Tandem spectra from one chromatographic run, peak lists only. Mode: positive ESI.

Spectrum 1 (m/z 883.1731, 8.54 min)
33-100%	153.0173; 271.0599
8-33%	123.0465; 154.0228; 179.0324; 247.0606; 287.0544; 295.0587; 331.0430; 410.0946; 442.0930
0-8%	97.0298; 123.0707; 147.0405; 163.0388; 247.0994; 269.0523; 272.0643; 273.0728; 283.0601; 285.0729; 288.0529; 299.0446; 303.0466; 311.0536; 319.0582; 341.0959; 355.0314; 409.0951; 415.0807; 421.0958; 441.0779; 591.1116; 711.1334; 713.1387; 713.5062

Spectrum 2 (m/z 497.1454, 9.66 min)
33-100%	139.0382
8-33%	123.0431; 175.0385; 207.0654; 273.0790
0-8%	140.0420; 141.0591; 165.0655; 165.1297; 255.1147; 274.0818; 301.0736; 331.0435; 343.0816; 355.2123; 367.9929

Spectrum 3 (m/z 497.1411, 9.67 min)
33-100%	139.0377; 207.0641
8-33%	147.0440; 151.0413
0-8%	109.0751; 140.0421; 163.0406; 169.0604; 176.0383; 208.0645; 219.0173; 264.0014; 273.0811; 321.0454; 453.1650

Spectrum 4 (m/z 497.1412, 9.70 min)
33-100%	139.0393
8-33%	140.0419; 175.0406; 207.0657
0-8%	73.9295; 86.8758; 91.0522; 111.0448; 119.0478; 123.0426; 147.0437; 271.0571

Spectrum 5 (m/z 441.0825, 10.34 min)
33-100%	153.0175
8-33%	154.0204; 179.0333; 271.0589; 272.0666; 287.0542; 331.0374
0-8%	127.0387; 135.0812; 137.0947; 139.0364; 139.0560; 157.0621; 165.0179; 165.0585; 169.0679; 180.0400; 183.0482; 191.1048; 192.1092; 197.0616; 203.0699; 203.9995; 211.0444; 213.0590; 219.0039; 280.0930; 359.2196; 377.0666; 425.3074

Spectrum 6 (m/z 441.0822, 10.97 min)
33-100%	153.0184
8-33%	154.0341; 179.0348; 271.0591
0-8%	95.0826; 109.1012; 123.1146; 124.0764; 139.0411; 151.0798; 152.9794; 181.0517; 191.1065; 210.1239; 221.0148; 225.0517; 229.0467; 296.0944; 319.0887; 331.0533; 331.0838; 343.2308; 425.2982

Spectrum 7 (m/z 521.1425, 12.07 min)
33-100%	317.0777; 359.0893
8-33%	139.0387; 316.0718; 318.0833; 360.0978; 521.1434
0-8%	124.0512; 151.0379; 171.0978; 181.0640; 218.0540; 287.1067; 319.0881; 331.0901; 343.0929; 359.1338; 449.9311; 461.0863; 487.0977

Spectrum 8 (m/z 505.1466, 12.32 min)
33-100%	343.0977; 344.1052
8-33%	73.0293; 345.1082
0-8%	123.0420; 153.0876; 161.0518; 167.0731; 281.0726; 284.7530; 298.0925; 315.0980; 316.1040; 330.0854; 505.1478

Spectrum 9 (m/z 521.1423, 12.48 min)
33-100%	317.0816; 359.0904
8-33%	179.0337; 316.0718; 318.0831; 328.1240; 360.0782
0-8%	195.0831; 276.0782; 289.0788; 317.1411; 319.0655; 372.8208; 432.2042; 447.5308; 477.2848

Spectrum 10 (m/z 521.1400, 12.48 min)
33-100%	317.0804; 359.0943
8-33%	95.0849; 147.0841; 221.0956; 318.0850; 327.1258; 331.0935; 361.0914; 401.0849; 521.1367
0-8%	317.0285; 359.1301; 360.0887; 452.2463

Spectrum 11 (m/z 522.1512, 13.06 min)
33-100%	360.1002; 361.1051
8-33%	317.0780; 346.0803; 359.0925
0-8%	87.0450; 122.0838; 135.0430; 206.0764; 276.7611; 290.0947; 317.1080; 318.0897; 331.1124; 332.1079; 342.0813; 343.1022; 344.0659; 344.0977; 345.1192; 362.1147

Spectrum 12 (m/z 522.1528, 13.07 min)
33-100%	359.0930; 360.0993
8-33%	173.0566; 313.0835; 333.1127; 346.0807; 348.1145; 354.0291; 361.1070
0-8%	85.0300; 135.0504; 183.1123; 203.8826; 257.0986; 276.1265; 287.0993; 294.1229; 297.0883; 303.0938; 304.0985; 314.0996; 316.1091; 319.0963; 331.0904; 332.1172; 354.7286; 362.1193; 504.0442; 520.4049; 522.1536

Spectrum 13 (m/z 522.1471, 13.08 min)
33-100%	360.0967; 361.1101
8-33%	333.1100; 343.0913; 359.0913; 361.1439; 362.1134; 363.1073
0-8%	109.0663; 111.0778; 145.0488; 150.0650; 257.0908; 272.0780; 285.0873; 300.0750; 315.1074; 318.0854; 319.0971; 338.0655; 344.1157; 345.0827; 346.0771; 347.0932; 360.7135; 360.7581; 487.8017; 522.1440

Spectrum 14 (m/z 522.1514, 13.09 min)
33-100%	360.0982
8-33%	315.1040; 318.0897; 343.0998; 346.0820; 359.0948; 361.1065
0-8%	137.0963; 172.9832; 190.2190; 241.0802; 290.0502; 303.0679; 305.1138; 317.0679; 344.1040; 350.2703; 359.8457; 360.1884; 362.1068; 363.7996; 486.3523

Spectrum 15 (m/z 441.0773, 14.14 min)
33-100%	153.0182
8-33%	68.9980; 123.0440; 135.0791; 139.0406; 143.0480; 179.0362; 203.0892; 242.0258; 259.0610; 271.0597; 283.9473; 287.0612; 329.8018; 331.0473
0-8%	169.0632; 254.0942; 265.0412; 378.1411; 439.2374

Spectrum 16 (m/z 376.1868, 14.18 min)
33-100%	119.0483; 213.0912; 361.1645
8-33%	362.1673
0-8%	120.0531; 177.0656; 185.0976; 213.1157; 214.0941; 363.1874

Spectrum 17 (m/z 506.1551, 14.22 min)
33-100%	343.0966; 344.1036
8-33%	345.1061
0-8%	98.0315; 272.0840; 287.1046; 294.0757; 302.0952; 316.1124; 318.1043; 331.0996; 341.7363; 343.1655; 344.1796; 345.1661; 369.1167; 440.3238; 461.0923

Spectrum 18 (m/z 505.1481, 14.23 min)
33-100%	343.0962; 344.1031
8-33%	345.1109
0-8%	217.0373; 255.2649; 285.0338; 298.0916; 301.0874; 302.0913; 315.1057; 342.7475; 342.8336; 344.9844; 345.1414; 350.3274; 441.2664; 505.1455

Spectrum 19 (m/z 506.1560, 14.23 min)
33-100%	343.0971; 344.1030
8-33%	345.1101
0-8%	115.9579; 123.0423; 269.0919; 304.0325; 315.0998; 316.1096; 324.3758; 329.0710; 329.0897; 330.0886; 344.1394; 346.1004; 377.7430; 393.9770; 469.1747; 475.0492; 506.1500

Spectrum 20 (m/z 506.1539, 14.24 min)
33-100%	343.0953; 344.1033
8-33%	345.1065
0-8%	69.0361; 315.1051; 346.1072

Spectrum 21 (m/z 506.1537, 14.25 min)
33-100%	343.0958; 344.1020
8-33%	345.1043
0-8%	145.0501; 329.0826; 345.2082

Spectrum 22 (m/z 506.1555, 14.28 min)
33-100%	343.0963; 344.1035
8-33%	345.1065
0-8%	315.0995; 346.1089

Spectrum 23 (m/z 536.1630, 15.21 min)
33-100%	342.0876
8-33%	343.0923; 344.0986; 358.0819; 373.1074; 374.1110
0-8%	265.1073; 313.0901; 315.0922; 342.1341; 345.0964; 358.0219; 359.0866; 362.6586; 375.1245; 376.1293

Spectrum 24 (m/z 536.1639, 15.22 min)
33-100%	342.0878; 343.0933
8-33%	325.0923; 358.0844; 359.0923; 360.0850; 373.1054; 374.1162
0-8%	81.0340; 122.0791; 201.0602; 261.9342; 293.9944; 298.9207; 313.0849; 331.0936; 375.1138; 504.1362

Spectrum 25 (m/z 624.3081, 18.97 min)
33-100%	624.3029
8-33%	362.1066; 423.1864; 435.2229; 480.0347; 495.0551; 567.1421
0-8%	419.7693; 572.5875

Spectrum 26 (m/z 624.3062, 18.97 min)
33-100%	624.3115
8-33%	111.0409; 130.0570; 131.0615; 245.0867; 360.8539; 580.5928; 583.2524; 619.6514; 622.2969
0-8%	565.2775; 605.3196; 622.5583

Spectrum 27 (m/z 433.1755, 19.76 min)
33-100%	119.0857
8-33%	79.0530; 115.8660; 120.0873; 138.1366
0-8%	97.0994; 123.0816; 152.0782; 163.1093; 204.1073; 276.1692

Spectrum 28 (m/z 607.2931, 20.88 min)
33-100%	547.2706; 607.2903
8-33%	460.2198; 461.2346; 548.2706
0-8%	152.0445; 167.0679; 215.0333; 351.9977; 388.7962; 403.2166; 413.1934; 418.2073; 433.2429; 445.2079; 446.2147; 447.2157; 462.2369; 463.2342; 474.2354; 489.2111; 491.2039; 491.2411; 492.2473; 493.2622; 503.2760; 505.2309; 506.2349; 506.2582; 519.2472; 519.2765; 520.2301; 535.2372; 537.7687; 579.2944; 581.2986

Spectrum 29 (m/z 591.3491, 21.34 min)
33-100%	166.0625; 448.3552
8-33%	97.0990; 138.0708; 153.0524; 166.0381; 167.0718; 168.0743; 207.0990; 212.9379; 247.2044; 447.3474; 449.3678
0-8%	118.0349; 133.0840; 222.1249; 233.2294; 324.9500; 397.0599; 417.4264; 430.3586; 430.4222; 448.4646; 553.8734

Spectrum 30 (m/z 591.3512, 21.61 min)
33-100%	166.0627; 448.3574
8-33%	167.0673; 177.0517; 393.2377; 403.2577; 447.2149; 447.3449
0-8%	83.0477; 92.9012; 109.0983; 125.0950; 125.1288; 139.1714; 141.0536; 178.0931; 180.0769; 269.2453; 322.3063; 383.3095; 400.1754; 431.3476; 447.3036; 449.3711; 498.0066; 570.0933

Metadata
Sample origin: Nepenthes x ventrata
MS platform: Bruker Daltonics maXis series
This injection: extract: polar (methanol buffer); method: concentrated injection, positive mode; treatment: fed Drosophila melanogaster; material: leaf blade; time: 72 h
Title: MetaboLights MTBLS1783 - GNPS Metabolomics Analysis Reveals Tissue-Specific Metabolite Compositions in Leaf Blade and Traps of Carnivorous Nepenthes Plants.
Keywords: GNPS Metabolomics MetaboLights
